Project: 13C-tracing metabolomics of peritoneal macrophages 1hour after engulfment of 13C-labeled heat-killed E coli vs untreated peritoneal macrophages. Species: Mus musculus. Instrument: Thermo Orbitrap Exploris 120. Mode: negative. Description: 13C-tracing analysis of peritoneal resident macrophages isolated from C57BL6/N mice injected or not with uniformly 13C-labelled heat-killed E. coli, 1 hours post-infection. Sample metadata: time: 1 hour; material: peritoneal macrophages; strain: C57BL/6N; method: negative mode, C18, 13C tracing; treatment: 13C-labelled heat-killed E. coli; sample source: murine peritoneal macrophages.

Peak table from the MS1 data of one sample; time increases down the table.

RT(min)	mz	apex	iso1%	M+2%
3.14	838.559	1.2e5	-	-
3.14	155.071	1.2e5	-	-
3.14	138.890	1.2e5	-	-
3.14	633.459	1.2e5	-	-
3.14	453.271	1.1e5	-	-
3.15	673.481	1.4e5	-	-
3.15	146.035	1.2e5	-	-
3.15	848.629	9.6e4	-	-
3.15	160.937	2.2e5	-	-
3.15	703.599	1.6e5	-	-
3.15	362.282	1.0e5	-	-
3.15	411.348	1.0e5	-	-
3.15	145.087	1.0e5	-	-
3.16	801.565	7.2e5	47	14
3.16	485.271	6.2e5	-	-
3.16	462.299	3.0e5	-	-
3.16	342.173	2.6e5	34	-
3.16	777.557	2.1e5	-	-
3.16	389.331	2.0e5	-	-
3.16	245.067	1.1e5	-	-
3.16	451.325	1.0e5	-	-
3.16	213.186	1.0e5	-	-
3.16	180.034	6.2e5	-	-
3.16	257.176	1.4e5	-	-
3.16	780.569	1.0e5	-	-
3.16	164.021	9.9e4	-	-
3.16	279.101	9.8e4	-	-
3.16	162.914	9.6e4	-	-
3.16	276.058	9.4e4	-	-
3.17	392.317	2.2e5	-	-
3.17	79.957	3.3e5	-	-
3.17	177.913	9.7e4	-	-
3.18	343.267	1.2e5	-	-
3.18	670.301	1.2e5	-	-
3.18	127.001	1.0e5	-	-
3.18	514.359	1.0e5	-	-
3.18	776.554	6.5e5	-	-
3.18	393.278	1.4e5	-	-
3.18	688.581	1.3e5	-	-
3.18	792.553	9.5e4	-	-
3.18	135.895	9.7e5	-	-
3.18	160.937	3.0e5	-	-
3.18	337.185	1.6e5	-	-
3.18	369.268	1.4e5	-	-
3.18	781.570	1.2e5	-	-
3.19	159.939	1.0e6	-	-
3.19	389.292	4.6e5	-	-
3.19	365.249	1.6e5	-	-
3.19	229.072	1.4e5	-	-
3.19	417.322	1.0e5	-	-
3.19	196.843	9.8e4	-	-
3.19	295.096	9.5e4	-	-
3.19	762.566	2.1e5	-	-
3.19	306.201	1.6e5	-	-
3.19	489.362	1.4e5	-	-
3.19	235.137	1.1e5	-	-
3.20	83.058	2.1e5	-	-
3.20	203.056	1.2e5	-	-
3.20	847.443	1.2e5	-	-
3.20	103.004	1.0e5	-	-
3.20	820.606	1.0e5	-	-
3.20	677.449	9.4e4	-	-
3.21	763.571	5.5e5	28	17
3.21	433.333	2.2e5	-	-
3.21	761.563	1.9e5	-	-
3.21	833.611	1.4e5	-	-
3.21	536.406	1.3e5	-	-
3.21	848.448	1.3e5	-	-
3.21	65.014	1.2e5	-	-
3.21	699.497	1.1e5	-	-
3.21	728.559	1.0e5	-	-
3.21	83.025	7.2e5	-	-
3.21	702.597	5.3e5	-	-
3.21	307.195	1.7e5	-	-
3.21	313.079	1.6e5	-	-
3.21	130.957	1.5e5	-	-
3.21	309.111	1.3e5	-	-
3.21	445.336	1.2e5	-	-
3.21	222.125	1.2e5	-	-
3.21	647.127	1.1e5	-	-
3.21	239.093	1.0e5	-	-
3.21	736.552	9.6e4	-	-
3.21	403.325	9.5e4	-	-
3.21	765.507	9.4e4	-	-
3.22	792.552	1.0e5	-	-
3.22	83.169	9.6e4	-	-
3.22	737.557	2.9e5	-	-
3.22	126.905	1.5e5	-	-
3.22	735.549	1.2e5	-	-
3.22	766.516	1.2e5	-	-
3.22	175.061	1.0e5	-	-
3.23	599.544	2.8e5	51	-
3.23	369.268	1.3e5	-	-
3.23	79.957	3.1e5	-	-
3.23	366.222	2.7e5	-	-
3.23	160.937	2.1e5	-	-
3.23	453.395	1.9e5	-	-
3.23	185.075	1.4e5	-	-
3.23	113.989	1.4e5	-	-
3.23	293.080	1.1e5	-	-
3.23	365.237	1.0e5	-	-
3.23	136.863	1.4e5	-	-
3.23	72.993	1.3e5	-	-
3.23	282.252	1.3e5	-	-
3.23	738.560	1.2e5	-	-
3.23	325.167	1.1e5	-	-
3.23	140.986	1.1e5	-	-
3.24	297.280	1.9e5	-	-
3.24	111.929	1.3e5	-	-
3.24	389.282	1.2e5	-	-
3.25	82.281	1.1e5	-	-
3.25	182.010	1.1e5	-	-
3.25	269.212	1.5e5	-	-
3.25	127.076	1.1e5	-	-
3.25	777.562	1.1e5	-	-
3.25	285.098	1.0e5	-	-
3.26	838.559	1.1e5	-	-
3.26	68.996	7.7e5	-	-
3.26	714.508	2.2e5	56	-
3.27	148.953	2.1e5	-	-
3.27	222.125	1.5e5	-	-
3.27	249.078	1.4e5	-	-
3.27	337.185	1.2e5	-	-
3.27	321.211	1.5e5	-	-
3.27	397.163	1.0e5	-	-
3.27	285.134	1.0e5	-	-
3.27	235.112	9.5e4	-	-
3.27	160.937	2.8e5	-	-
3.27	369.267	1.5e5	-	-
3.27	196.843	1.4e5	-	-
3.27	317.161	1.2e5	-	-
3.27	313.238	9.6e4	-	-
3.27	509.387	9.5e4	-	-
3.28	129.056	7.1e5	-	-
3.28	240.077	1.6e5	-	-
3.28	178.067	1.5e5	-	-
3.28	211.098	1.1e5	-	-
3.28	255.124	1.0e5	-	-
3.28	227.129	1.1e5	-	-
3.29	65.014	1.0e5	-	-
3.29	833.611	9.4e4	-	-
3.29	535.403	3.6e5	-	-
3.29	767.522	1.6e5	-	-
3.29	731.436	1.3e5	-	-
3.29	597.350	1.2e5	-	-
3.29	293.080	1.1e5	-	-
3.29	175.061	1.1e5	-	-
3.30	393.278	8.1e5	24	34
3.30	681.480	1.6e5	-	-
3.30	389.283	1.3e5	-	-
3.30	189.040	1.2e5	-	-
3.30	417.322	7.6e5	23	-
3.30	403.307	1.1e5	-	-
3.30	745.558	9.7e4	-	-
3.31	389.331	1.7e5	-	-
3.31	409.163	9.5e4	-	-
3.31	367.270	3.1e5	-	-
3.31	365.249	1.7e5	-	-
3.31	739.535	1.0e5	-	-
3.31	706.574	1.0e5	-	-
3.31	203.092	9.6e4	-	-
3.32	393.296	2.4e5	-	-
3.32	365.237	1.9e5	-	-
3.32	333.280	1.7e5	-	-
3.32	134.897	1.6e5	-	-
3.32	369.301	1.4e5	-	-
3.32	365.280	1.4e5	-	-
3.32	509.337	1.2e5	-	-
3.32	329.161	1.1e5	-	-
3.32	315.254	9.9e4	-	-
3.32	273.075	9.8e4	-	-
3.32	599.544	5.6e5	42	-
3.32	160.937	2.5e5	-	-
3.32	276.058	1.2e5	-	-
3.32	849.597	9.6e4	-	-
3.33	180.034	6.7e5	-	-
3.33	114.020	1.0e5	-	-
3.33	192.083	9.5e4	-	-
3.34	79.957	2.3e5	-	-
3.34	763.511	1.2e5	-	-
3.34	369.268	1.1e5	-	-
3.34	487.346	1.1e5	-	-
3.34	505.375	1.1e5	-	-
3.34	905.540	1.0e5	-	-
3.34	525.201	9.7e4	-	-
3.35	185.075	1.3e5	-	-
3.35	325.167	1.1e5	-	-
3.35	295.095	1.0e5	-	-
3.35	229.072	1.1e5	-	-
3.36	79.957	2.9e5	-	-
3.36	160.937	2.9e5	-	-
3.36	614.563	1.2e5	-	-
3.37	295.137	1.0e5	-	-
3.37	175.080	9.5e4	-	-
3.37	178.067	1.2e5	-	-
3.37	509.386	1.1e5	-	-
3.37	467.287	4.8e5	-	-
3.37	389.293	3.8e5	-	-
3.37	295.264	3.6e5	30	-
3.37	618.485	1.7e5	-	-
